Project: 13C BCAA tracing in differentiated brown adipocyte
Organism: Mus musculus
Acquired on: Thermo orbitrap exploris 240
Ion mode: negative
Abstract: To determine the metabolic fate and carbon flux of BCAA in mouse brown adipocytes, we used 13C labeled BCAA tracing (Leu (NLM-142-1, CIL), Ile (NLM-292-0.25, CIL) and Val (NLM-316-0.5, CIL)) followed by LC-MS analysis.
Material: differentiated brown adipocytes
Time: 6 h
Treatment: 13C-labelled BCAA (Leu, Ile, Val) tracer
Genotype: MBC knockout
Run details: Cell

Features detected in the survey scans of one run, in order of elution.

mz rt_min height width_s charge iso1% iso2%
98.9559 7.63 1.2e6 2 - - -
194.9275 7.65 6.3e7 3 - - -
202.0788 7.65 2.4e7 5 1 14 -
196.9233 7.65 6.0e6 3 - - -
174.9374 7.65 2.8e6 5 - - -
151.0612 7.65 2.6e6 48 - - -
89.0244 7.65 2.4e6 7 - - -
195.9269 7.65 1.0e6 3 - - -
190.0349 7.66 5.4e6 6 1 7 3
606.0746 7.66 4.2e6 5 1 24 15
187.0249 7.66 1.1e6 4 1 12 -
268.9739 7.68 4.5e6 3 - - -
266.9583 7.68 2.3e6 3 - - -
341.0039 7.69 1.4e6 3 - - -
343.0196 7.69 1.3e6 3 - - -
662.1020 7.70 5.9e6 3 1 24 5
333.0594 7.74 1.1e7 3 1 11 2
133.0143 7.77 5.3e6 11 - - -
208.0454 7.81 2.5e6 3 - - -
325.0349 7.81 2.1e6 3 1 12 7
210.0285 7.83 5.5e6 2 1 4 -
212.9806 7.83 2.5e6 3 1 4 -
89.0244 7.83 2.3e6 13 - - -
421.0640 7.83 1.9e6 3 1 7 -
232.0105 7.83 1.1e6 5 1 4 -
565.0478 7.84 9.2e6 3 1 18 5
291.9630 7.84 1.7e6 3 - - -
208.0454 7.85 3.5e6 5 1 8 3
133.0143 7.90 4.1e6 8 - - -
337.0826 7.92 2.8e6 4 1 12 8
354.0608 7.98 1.1e6 3 1 13 7
172.9579 8.01 1.2e6 23 - - -
235.9536 8.02 1.2e6 12 - - -
141.0170 8.03 1.3e6 50 - - -
133.0143 8.06 3.2e6 14 - - -
208.0454 8.08 4.3e6 4 1 8 4
154.9751 8.09 5.0e6 2 1 2 1
232.9525 8.09 2.0e6 6 - - -
191.0197 8.19 1.3e7 10 1 14 15
89.0244 8.20 2.5e6 19 - - -
194.9058 8.25 2.6e6 26 - - -
89.0244 8.27 2.6e6 4 - - -
579.0273 8.27 2.2e6 3 - - -
193.0264 8.27 1.8e6 20 - - -
133.0143 8.29 3.0e6 10 - - -
191.0197 8.34 1.1e7 16 - - -
208.0454 8.34 2.8e6 16 1 1 -
505.9885 8.34 2.7e6 4 1 10 3
154.9751 8.34 1.4e6 5 - - -
151.0612 8.40 2.2e6 9 - - -
133.0143 8.44 2.3e6 7 - - -
89.0244 8.46 2.8e6 16 - - -
141.0170 8.47 1.1e6 5 - - -
194.9058 8.51 5.1e6 16 - - -
151.0612 8.51 2.2e6 7 - - -
155.0018 8.51 1.2e6 16 - - -
136.9646 8.53 1.4e6 4 1 2 -
272.8833 8.54 1.3e6 30 - - -
89.0244 8.55 2.7e6 5 - - -
151.0612 8.55 2.2e6 4 - - -
133.0143 8.55 2.1e6 4 - - -
194.9059 8.57 5.5e6 26 - - -
141.0170 8.58 1.3e6 6 - - -
155.0018 8.58 1.2e6 4 - - -
89.0244 8.61 2.7e6 2 - - -
155.0018 8.69 1.4e6 7 - - -
173.1043 8.71 2.2e6 2 1 7 -
89.0244 8.75 2.9e6 9 - - -
151.0612 8.75 2.6e6 7 - - -
141.0170 8.76 1.3e6 7 - - -
155.0018 8.82 1.5e6 7 - - -
89.0244 8.88 2.8e6 3 1 5 -
89.0244 8.92 2.9e6 4 - - -
151.0612 8.92 2.7e6 14 - - -
155.0018 8.92 1.7e6 7 - - -
141.0170 8.92 1.4e6 7 - - -
172.9579 8.94 4.9e6 21 - - -
89.0244 8.98 2.9e6 7 - - -
155.0018 8.98 1.7e6 7 - - -
141.0170 9.02 1.4e6 7 - - -
172.9579 9.05 5.1e6 7 - - -
89.0244 9.08 2.9e6 7 - - -
89.0244 9.12 3.0e6 10 - - -
141.0170 9.13 1.4e6 5 - - -
155.0018 9.19 1.8e6 12 - - -
172.9579 9.20 5.4e6 10 - - -
194.9059 9.20 3.8e6 10 - - -
172.9579 9.25 5.5e6 4 - - -
141.0170 9.25 1.4e6 7 - - -
151.0612 9.40 3.0e6 22 1 6 -
155.0018 9.46 1.8e6 10 - - -
172.9579 9.47 5.9e6 12 - - -
89.0244 9.47 2.9e6 6 - - -
194.9059 9.51 4.0e6 45 - - -
89.0244 9.53 2.9e6 6 - - -
232.9247 9.53 1.1e6 79 - - -
141.0170 9.54 1.5e6 20 - - -
172.9579 9.58 6.2e6 14 - - -
155.0018 9.58 1.9e6 8 - - -
89.0244 9.61 2.9e6 7 - - -
155.0018 9.69 1.9e6 6 - - -
313.9311 9.72 1.7e6 79 - - -
172.9579 9.77 6.2e6 7 - - -
155.0018 9.80 1.9e6 7 - - -
235.9536 9.81 2.2e6 87 - - -
89.0244 9.83 3.0e6 12 - - -
141.0170 9.86 1.4e6 16 - - -
232.9791 9.87 1.2e6 82 - - -
172.9579 9.88 6.3e6 14 - - -
89.0244 9.90 2.9e6 10 - - -
155.0018 9.94 1.9e6 24 - - -
208.9346 9.97 1.4e6 60 - - -
151.0612 9.98 3.7e6 31 - - -
336.8986 10.16 1.1e6 27 1 24 13
94.9806 10.27 1.1e6 3 - - -
94.9807 10.42 1.6e6 5 - - -
94.9806 10.45 3.9e6 3 - - -
357.9374 10.48 1.1e6 10 1 19 11
119.0170 10.48 1.1e6 4 - - -
94.9806 10.51 1.1e7 3 - - -
116.9286 10.52 1.2e6 6 - - -
94.9806 10.58 1.3e7 7 - - -
116.9286 10.59 1.5e6 8 - - -
135.9451 10.64 1.9e6 12 1 3 -
119.0170 10.64 1.7e6 10 - - -
112.9856 10.64 1.6e6 44 - - -
116.9286 10.66 1.5e6 9 - - -
135.9452 10.70 2.0e6 39 - - -
116.9286 10.70 1.6e6 13 - - -
119.0170 10.81 1.8e6 7 - - -
76.9700 10.90 1.2e6 29 - - -
94.9806 10.92 1.5e7 9 - - -
94.9806 10.95 1.5e7 3 - - -
119.0170 10.99 1.8e6 14 - - -
116.9286 11.00 1.4e6 10 - - -
76.9700 11.08 1.2e6 47 - - -
94.9806 11.14 1.5e7 5 - - -
119.0170 11.14 1.8e6 11 - - -
172.9579 11.16 4.4e6 43 - - -
119.0171 11.16 1.5e6 5 - - -
94.9806 11.18 1.5e7 7 - - -
172.9579 11.22 4.6e6 8 - - -
119.0171 11.23 1.8e6 3 - - -
94.9806 11.30 1.3e7 4 - - -
155.0018 11.30 4.0e6 52 - - -
116.9286 11.30 1.8e6 16 - - -
94.9806 11.33 1.4e7 9 - - -
155.0018 11.34 4.0e6 16 - - -
119.0170 11.34 1.8e6 7 - - -
172.9579 11.36 4.5e6 16 - - -
135.9451 11.37 1.1e6 30 - - -
116.9286 11.42 1.8e6 10 - - -
119.0170 11.55 1.6e6 12 - - -
112.9856 11.56 1.6e6 13 - - -
155.0018 11.60 3.8e6 6 - - -
94.9806 11.62 1.2e7 7 - - -
146.9660 11.63 1.0e6 4 - - -
116.9286 11.66 2.0e6 8 - - -
119.0170 11.68 1.5e6 5 - - -
112.9856 11.81 1.6e6 10 - - -
155.0018 11.89 3.8e6 15 - - -
116.9287 11.93 1.9e6 3 - - -
73.0295 11.97 2.4e6 11 - - -
